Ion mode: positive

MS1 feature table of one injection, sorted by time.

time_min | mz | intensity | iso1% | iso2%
8.88 | 112.518 | 8.1e0 | - | -
8.89 | 130.970 | 5.9e1 | - | -
8.89 | 100.012 | 9.1e0 | - | -
8.90 | 130.006 | 8.1e0 | - | -
8.91 | 184.981 | 1.5e1 | - | -
8.96 | 159.974 | 2.1e1 | - | -
8.96 | 111.519 | 1.6e1 | - | -
8.96 | 186.957 | 4.6e1 | - | -
8.98 | 112.515 | 1.0e1 | - | -
8.99 | 184.991 | 2.0e1 | - | -
9.01 | 139.989 | 2.7e1 | - | -
9.01 | 100.018 | 8.1e0 | - | -
9.01 | 467.286 | 1.5e1 | - | -
9.02 | 112.959 | 1.6e1 | - | -
9.03 | 128.956 | 5.3e1 | - | -
9.04 | 114.969 | 1.1e1 | - | -
9.05 | 145.936 | 1.4e1 | - | -
9.06 | 117.958 | 1.4e1 | - | -
9.07 | 111.523 | 1.7e1 | - | -
9.07 | 154.991 | 3.0e1 | - | -
9.07 | 102.098 | 1.9e1 | - | -
9.08 | 410.162 | 2.8e1 | - | -
9.08 | 241.887 | 2.1e1 | - | -
9.09 | 440.096 | 1.0e1 | - | -
9.10 | 486.101 | 3.5e1 | - | -
9.10 | 122.074 | 1.1e1 | - | -
9.10 | 491.127 | 9.1e0 | - | -
9.11 | 147.070 | 1.7e1 | - | -
9.11 | 323.039 | 1.0e1 | - | -
9.12 | 466.224 | 5.2e1 | - | -
9.12 | 790.393 | 3.7e1 | - | -
9.12 | 281.106 | 2.7e1 | - | -
9.12 | 489.234 | 1.2e1 | - | -
9.12 | 149.019 | 9.1e0 | - | -
9.13 | 467.256 | 3.0e1 | - | -
9.13 | 102.092 | 1.7e1 | - | -
9.13 | 427.149 | 1.0e1 | - | -
9.14 | 425.146 | 3.0e1 | - | -
9.14 | 475.261 | 2.6e1 | - | -
9.14 | 369.176 | 2.0e1 | - | -
9.14 | 112.518 | 1.6e1 | - | -
9.15 | 433.255 | 5.1e1 | - | -
9.15 | 115.969 | 2.5e1 | - | -
9.15 | 154.995 | 2.3e1 | - | -
9.17 | 171.994 | 1.5e1 | - | -
9.17 | 303.893 | 9.1e0 | - | -
9.18 | 165.988 | 1.1e1 | - | -
9.18 | 258.894 | 9.1e0 | - | -
9.18 | 111.983 | 2.4e1 | - | -
9.18 | 169.980 | 1.8e1 | - | -
9.19 | 128.954 | 6.2e1 | - | -
9.20 | 115.963 | 2.3e1 | - | -
9.20 | 158.006 | 1.3e1 | - | -
9.21 | 100.509 | 2.3e1 | - | -
9.21 | 171.997 | 1.7e1 | - | -
9.21 | 143.961 | 1.5e1 | - | -
9.24 | 186.960 | 5.3e1 | - | -
9.24 | 154.998 | 2.1e1 | - | -
9.25 | 130.966 | 4.6e1 | - | -
9.26 | 145.932 | 1.6e1 | - | -
9.26 | 467.279 | 1.3e1 | - | -
9.28 | 114.968 | 1.4e1 | - | -
9.29 | 159.966 | 1.7e1 | - | -
9.33 | 110.020 | 3.7e1 | - | -
9.33 | 111.986 | 2.5e1 | - | -
9.34 | 102.090 | 1.4e1 | - | -
9.34 | 117.960 | 1.1e1 | - | -
9.35 | 171.999 | 1.2e1 | - | -
9.36 | 158.003 | 1.5e1 | - | -
9.37 | 130.969 | 5.8e1 | - | -
9.37 | 156.974 | 8.7e0 | - | -
9.38 | 112.960 | 1.7e1 | - | -
9.39 | 100.509 | 3.1e1 | - | -
9.40 | 182.980 | 2.4e1 | - | -
9.40 | 241.892 | 2.3e1 | - | -
9.40 | 159.970 | 2.0e1 | - | -
9.41 | 102.095 | 1.4e1 | - | -
9.42 | 130.011 | 1.2e1 | - | -
9.43 | 126.958 | 9.1e0 | - | -
9.44 | 113.019 | 1.1e1 | - | -
9.45 | 139.986 | 2.4e1 | - | -
9.45 | 186.964 | 5.3e1 | - | -
9.46 | 143.961 | 1.7e1 | - | -
9.46 | 100.012 | 1.1e1 | - | -
9.48 | 169.980 | 1.8e1 | - | -
9.48 | 171.994 | 1.2e1 | - | -
9.49 | 112.960 | 2.0e1 | - | -
9.49 | 110.522 | 1.0e1 | - | -
9.50 | 142.974 | 1.3e1 | - | -
9.50 | 186.960 | 5.0e1 | - | -
9.50 | 154.995 | 2.6e1 | - | -
9.53 | 101.012 | 8.1e0 | - | -
9.55 | 184.985 | 2.1e1 | - | -
9.56 | 128.956 | 5.2e1 | - | -
9.56 | 115.964 | 2.1e1 | - | -
9.56 | 112.519 | 1.5e1 | - | -
9.56 | 100.011 | 8.1e0 | - | -
9.58 | 139.985 | 2.6e1 | - | -
9.58 | 102.092 | 1.8e1 | - | -
9.59 | 111.522 | 2.0e1 | - | -
9.59 | 201.008 | 1.1e1 | - | -
9.61 | 143.961 | 2.5e1 | - | -
9.61 | 142.993 | 1.0e1 | - | -
9.63 | 101.071 | 9.9e0 | - | -
9.63 | 140.998 | 9.1e0 | - | -
9.67 | 186.960 | 4.9e1 | - | -
9.67 | 171.995 | 8.1e0 | - | -
9.67 | 154.999 | 2.2e1 | - | -
9.68 | 154.994 | 3.1e1 | - | -
9.70 | 130.967 | 4.3e1 | - | -
9.70 | 111.986 | 2.0e1 | - | -
9.70 | 143.960 | 1.9e1 | - | -
9.72 | 139.990 | 3.2e1 | - | -
9.72 | 114.972 | 1.6e1 | - | -
9.72 | 169.981 | 1.1e1 | - | -
9.73 | 145.933 | 1.0e1 | - | -
9.74 | 111.521 | 2.0e1 | - | -
9.74 | 102.095 | 1.8e1 | - | -
9.75 | 303.895 | 9.9e0 | - | -
9.76 | 115.969 | 2.6e1 | - | -
9.77 | 156.979 | 1.7e1 | - | -
9.77 | 171.997 | 1.3e1 | - | -
9.77 | 145.952 | 1.1e1 | - | -
9.80 | 241.885 | 2.3e1 | - | -
9.80 | 201.018 | 9.1e0 | - | -
9.81 | 186.962 | 5.2e1 | - | -
9.81 | 128.953 | 4.7e1 | - | -
9.81 | 112.523 | 1.2e1 | - | -
9.82 | 100.010 | 8.1e0 | - | -
9.83 | 258.888 | 1.4e1 | - | -
9.83 | 112.518 | 1.4e1 | - | -
9.84 | 102.092 | 1.2e1 | - | -
9.85 | 140.995 | 1.5e1 | - | -
9.86 | 171.993 | 1.5e1 | - | -
9.87 | 111.982 | 2.1e1 | - | -
9.87 | 154.995 | 1.9e1 | - | -
9.87 | 169.980 | 1.2e1 | - | -
9.88 | 183.085 | 5.2e1 | - | -
9.88 | 100.013 | 9.4e0 | - | -
9.89 | 145.931 | 1.1e1 | - | -
9.92 | 139.990 | 3.0e1 | - | -
9.92 | 143.961 | 2.4e1 | - | -
9.93 | 184.989 | 2.0e1 | - | -
9.93 | 113.020 | 1.0e1 | - | -
9.94 | 111.985 | 2.0e1 | - | -
9.94 | 130.965 | 3.8e1 | - | -
9.96 | 100.510 | 3.3e1 | - | -
9.98 | 241.892 | 2.2e1 | - | -
9.99 | 115.964 | 1.7e1 | - | -
10.00 | 113.015 | 1.3e1 | - | -
10.00 | 156.965 | 1.2e1 | - | -
10.01 | 112.521 | 1.4e1 | - | -
10.01 | 185.984 | 8.5e0 | - | -
10.05 | 241.884 | 1.8e1 | - | -
10.05 | 112.517 | 1.3e1 | - | -
10.05 | 130.971 | 4.6e1 | - | -
10.06 | 460.274 | 5.0e1 | - | -
10.06 | 100.509 | 2.7e1 | - | -
10.07 | 415.214 | 5.8e1 | - | -
10.11 | 111.981 | 2.3e1 | - | -
10.11 | 111.520 | 2.0e1 | - | -
10.12 | 128.954 | 5.0e1 | - | -
10.12 | 100.015 | 9.1e0 | - | -
10.13 | 186.958 | 3.6e1 | - | -
10.13 | 241.889 | 2.2e1 | - | -
10.13 | 113.016 | 1.4e1 | - | -
10.14 | 184.990 | 1.9e1 | - | -
10.14 | 113.018 | 1.7e1 | - | -
10.15 | 258.896 | 1.0e1 | - | -
10.16 | 100.510 | 3.1e1 | - | -
10.16 | 201.005 | 1.1e1 | - | -
10.16 | 360.310 | 3.0e1 | - | -
10.16 | 337.240 | 2.7e1 | - | -
10.16 | 154.991 | 2.3e1 | - | -
10.16 | 143.965 | 2.3e1 | - | -
10.16 | 102.094 | 1.3e1 | - | -
10.16 | 110.519 | 8.1e0 | - | -
10.17 | 115.968 | 2.3e1 | - | -
10.17 | 159.971 | 1.3e1 | - | -
10.17 | 185.987 | 1.0e1 | - | -
10.19 | 130.970 | 4.5e1 | - | -
10.19 | 111.519 | 1.5e1 | - | -
10.20 | 102.090 | 1.1e1 | - | -
10.20 | 171.997 | 1.0e1 | - | -
10.22 | 186.961 | 4.4e1 | - | -
10.22 | 112.967 | 1.4e1 | - | -
10.23 | 241.889 | 2.2e1 | - | -
10.23 | 140.958 | 9.9e0 | - | -
10.24 | 165.985 | 1.0e1 | - | -
10.25 | 154.995 | 2.0e1 | - | -
10.26 | 141.001 | 1.4e1 | - | -
10.26 | 297.255 | 1.1e1 | - | -
10.27 | 381.267 | 2.6e1 | - | -
10.27 | 135.120 | 2.4e1 | - | -
10.27 | 241.885 | 2.0e1 | - | -
10.27 | 169.981 | 1.3e1 | - | -
10.27 | 346.305 | 3.9e1 | - | -
10.29 | 261.227 | 4.6e1 | - | -
10.29 | 100.511 | 2.8e1 | - | -
10.30 | 700.355 | 3.4e1 | - | -
10.30 | 677.375 | 2.9e1 | - | -
10.30 | 115.967 | 2.3e1 | - | -
10.31 | 366.153 | 4.2e1 | - | -
10.31 | 335.261 | 3.7e1 | - | -
10.31 | 571.252 | 1.9e1 | - | -
10.31 | 515.326 | 1.9e1 | - | -
10.31 | 705.848 | 1.4e1 | - | -
10.31 | 117.965 | 1.1e1 | - | -
10.32 | 368.153 | 4.4e1 | 35 | -
10.32 | 705.334 | 3.3e1 | - | -
10.32 | 498.325 | 3.2e1 | - | -
10.32 | 113.016 | 1.7e1 | - | -
10.32 | 159.971 | 1.3e1 | - | -
10.32 | 568.239 | 1.2e1 | - | -
10.32 | 262.225 | 1.1e1 | - | -
10.33 | 111.983 | 2.1e1 | - | -
10.33 | 100.012 | 1.2e1 | - | -
10.33 | 243.211 | 1.1e1 | - | -
10.33 | 701.370 | 2.0e1 | - | -
10.36 | 390.328 | 3.7e1 | - | -
10.36 | 381.260 | 3.1e1 | - | -
10.36 | 376.309 | 1.4e1 | - | -
10.38 | 404.341 | 4.5e1 | - | -
10.38 | 184.982 | 2.1e1 | - | -
10.38 | 114.970 | 1.0e1 | - | -
10.39 | 112.961 | 1.8e1 | - | -
10.40 | 101.075 | 9.1e0 | - | -
10.41 | 241.888 | 1.8e1 | - | -
10.41 | 165.990 | 1.0e1 | - | -
10.42 | 145.931 | 1.0e1 | - | -
10.43 | 182.982 | 2.3e1 | - | -
10.44 | 128.954 | 5.0e1 | 8 | -
10.45 | 111.518 | 2.1e1 | - | -
10.45 | 158.008 | 1.2e1 | - | -
10.46 | 335.264 | 2.4e1 | - | -
10.46 | 102.091 | 1.5e1 | - | -
10.47 | 141.960 | 6.2e1 | - | -
10.47 | 492.283 | 3.3e1 | - | -
10.48 | 521.274 | 2.0e1 | - | -
10.49 | 130.968 | 3.8e1 | - | -
10.49 | 169.983 | 1.3e1 | - | -
10.49 | 130.971 | 3.5e1 | - | -
10.49 | 112.963 | 1.5e1 | - | -
10.50 | 159.972 | 1.0e1 | - | -
10.50 | 145.958 | 8.1e0 | - | -
10.51 | 186.964 | 4.0e1 | - | -
10.51 | 452.252 | 1.9e1 | - | -
10.52 | 113.019 | 1.8e1 | - | -
10.52 | 112.958 | 9.9e0 | - | -
10.53 | 520.297 | 5.8e1 | - | -
10.53 | 111.983 | 1.7e1 | - | -
10.55 | 186.958 | 3.9e1 | - | -
10.55 | 143.962 | 2.4e1 | - | -
10.56 | 201.010 | 1.0e1 | - | -
10.57 | 154.991 | 2.1e1 | - | -
10.57 | 113.015 | 1.5e1 | - | -
10.57 | 145.933 | 1.3e1 | - | -
10.58 | 261.226 | 5.3e1 | - | -
10.58 | 515.332 | 2.7e1 | - | -
10.59 | 695.423 | 4.8e1 | 28 | -
10.59 | 368.153 | 2.9e1 | - | -
10.59 | 569.241 | 1.8e1 | - | -
10.60 | 367.153 | 4.4e1 | 47 | -
10.60 | 700.376 | 3.0e1 | - | -
10.60 | 366.149 | 1.9e1 | - | -
10.60 | 100.015 | 1.1e1 | - | -
10.61 | 101.073 | 1.1e1 | - | -
10.63 | 158.004 | 1.3e1 | - | -
10.70 | 110.523 | 9.1e0 | - | -
10.71 | 186.958 | 3.1e1 | - | -
10.71 | 492.279 | 2.2e1 | - | -
10.71 | 115.967 | 2.9e1 | - | -
10.72 | 139.987 | 3.1e1 | - | -
10.72 | 184.994 | 1.9e1 | - | -
10.72 | 158.006 | 1.6e1 | - | -
10.72 | 275.201 | 9.1e0 | - | -
10.74 | 102.095 | 1.3e1 | - | -
10.76 | 143.963 | 3.1e1 | - | -
10.76 | 117.968 | 1.1e1 | - | -
10.76 | 112.958 | 1.1e1 | - | -
10.77 | 140.993 | 1.7e1 | - | -
10.79 | 186.962 | 4.6e1 | - | -
10.80 | 520.282 | 2.9e1 | - | -
10.80 | 101.080 | 8.2e0 | - | -
10.81 | 258.882 | 1.3e1 | - | -
10.81 | 159.966 | 9.6e0 | - | -
10.82 | 521.273 | 1.4e1 | - | -
10.83 | 110.020 | 4.5e1 | - | -
10.83 | 100.011 | 1.1e1 | - | -
10.84 | 154.993 | 2.2e1 | - | -
10.85 | 140.962 | 9.3e0 | - | -
10.87 | 100.510 | 3.5e1 | - | -
10.87 | 153.987 | 1.0e1 | - | -
10.87 | 101.072 | 1.2e1 | - | -
10.88 | 111.982 | 1.8e1 | - | -
10.89 | 145.968 | 1.1e1 | - | -
10.90 | 159.964 | 1.5e1 | - | -
10.90 | 165.988 | 9.7e0 | - | -
10.91 | 154.989 | 2.0e1 | - | -
10.91 | 112.963 | 1.2e1 | - | -
10.93 | 186.962 | 4.9e1 | - | -
10.93 | 130.967 | 3.1e1 | - | -
10.93 | 143.966 | 2.5e1 | - | -
10.94 | 140.994 | 2.2e1 | - | -
10.95 | 518.351 | 9.1e0 | - | -
10.96 | 199.994 | 1.1e1 | - | -
10.97 | 241.887 | 2.1e1 | - | -
10.97 | 348.146 | 1.7e1 | - | -
10.97 | 159.971 | 1.4e1 | - | -
10.97 | 351.155 | 1.3e1 | - | -
10.97 | 140.964 | 1.0e1 | - | -
10.98 | 169.980 | 1.2e1 | - | -
10.98 | 278.223 | 5.7e1 | - | -
11.01 | 139.991 | 3.9e1 | - | -
11.01 | 130.969 | 3.6e1 | - | -
11.01 | 182.985 | 2.6e1 | - | -
11.01 | 145.960 | 1.2e1 | - | -
11.02 | 111.984 | 1.7e1 | - | -
11.04 | 113.017 | 1.8e1 | - | -
11.06 | 154.991 | 2.0e1 | - | -
11.08 | 143.960 | 3.3e1 | - | -
11.09 | 115.967 | 3.3e1 | - | -
11.09 | 100.013 | 1.2e1 | - | -
11.09 | 186.966 | 3.4e1 | - | -
11.13 | 300.982 | 2.0e1 | - | -
11.14 | 139.988 | 3.9e1 | - | -
11.15 | 527.239 | 4.6e1 | - | -
11.15 | 559.177 | 3.3e1 | - | -
11.15 | 140.964 | 9.3e0 | - | -
11.15 | 469.239 | 3.4e1 | - | -
11.15 | 130.965 | 2.7e1 | - | -
11.16 | 563.176 | 9.1e0 | - | -
11.17 | 558.180 | 3.7e1 | - | -
11.17 | 139.993 | 3.5e1 | - | -
11.17 | 302.983 | 1.1e1 | - | -
11.18 | 142.989 | 1.6e1 | - | -
11.19 | 128.951 | 3.9e1 | - | -
11.19 | 506.270 | 2.0e1 | - | -
11.20 | 112.518 | 1.8e1 | - | -
11.20 | 201.005 | 9.1e0 | - | -
11.20 | 101.065 | 8.6e0 | - | -
11.21 | 480.313 | 2.3e1 | - | -
11.21 | 110.522 | 9.1e0 | - | -
11.22 | 130.971 | 2.6e1 | - | -
11.22 | 117.962 | 1.2e1 | - | -
11.23 | 153.984 | 9.5e0 | - | -
11.24 | 117.966 | 1.0e1 | - | -
11.24 | 278.636 | 9.1e0 | - | -
11.27 | 619.255 | 2.5e1 | - | -
11.27 | 184.076 | 1.1e1 | - | -
11.27 | 243.882 | 8.1e0 | - | -
11.28 | 542.324 | 2.0e1 | - | -
11.28 | 288.636 | 1.8e1 | - | -
11.29 | 580.299 | 5.8e1 | - | -
11.30 | 596.316 | 2.7e1 | - | -
11.30 | 165.983 | 1.3e1 | - | -
11.31 | 637.207 | 3.6e1 | - | -
11.31 | 636.212 | 2.1e1 | - | -
11.31 | 633.204 | 5.9e1 | - | -
11.31 | 632.204 | 3.8e1 | - | -
11.31 | 561.276 | 3.7e1 | - | -
11.31 | 638.200 | 1.3e1 | - | -
11.32 | 112.960 | 1.7e1 | - | -
11.32 | 110.528 | 8.1e0 | - | -
11.34 | 110.019 | 4.5e1 | - | -
11.34 | 497.315 | 4.0e1 | 38 | -
11.34 | 184.983 | 2.8e1 | - | -
11.34 | 241.888 | 2.7e1 | - | -
11.35 | 128.954 | 3.2e1 | - | -
11.35 | 532.355 | 2.9e1 | - | -
11.35 | 634.194 | 2.3e1 | - | -
11.35 | 597.320 | 1.1e1 | - | -
11.35 | 159.976 | 8.1e0 | - | -
11.36 | 100.012 | 1.1e1 | - | -
11.37 | 335.257 | 2.3e1 | - | -
11.37 | 165.991 | 1.2e1 | - | -
11.37 | 261.228 | 3.3e1 | - | -
11.37 | 535.242 | 1.3e1 | - | -
11.38 | 140.995 | 1.8e1 | - | -
11.39 | 153.988 | 1.1e1 | - | -
11.39 | 568.231 | 1.0e1 | - | -
11.40 | 143.965 | 3.4e1 | - | -
11.40 | 581.293 | 1.3e1 | - | -
11.42 | 112.518 | 1.8e1 | - | -
11.42 | 243.882 | 1.1e1 | - | -
11.42 | 130.970 | 3.0e1 | - | -
11.45 | 111.982 | 1.6e1 | - | -
11.46 | 128.952 | 3.4e1 | - | -
11.46 | 182.979 | 2.5e1 | - | -
11.46 | 100.014 | 1.3e1 | - | -
11.47 | 275.204 | 1.5e1 | - | -
11.47 | 562.186 | 1.1e1 | - | -
11.48 | 505.261 | 3.8e1 | - | -
11.48 | 560.196 | 2.0e1 | - | -
11.48 | 488.257 | 5.4e1 | - | -
11.48 | 527.244 | 3.2e1 | - | -
11.48 | 115.965 | 2.2e1 | - | -
11.48 | 112.521 | 1.5e1 | - | -
11.49 | 558.169 | 3.0e1 | - | -
11.49 | 128.955 | 2.9e1 | - | -
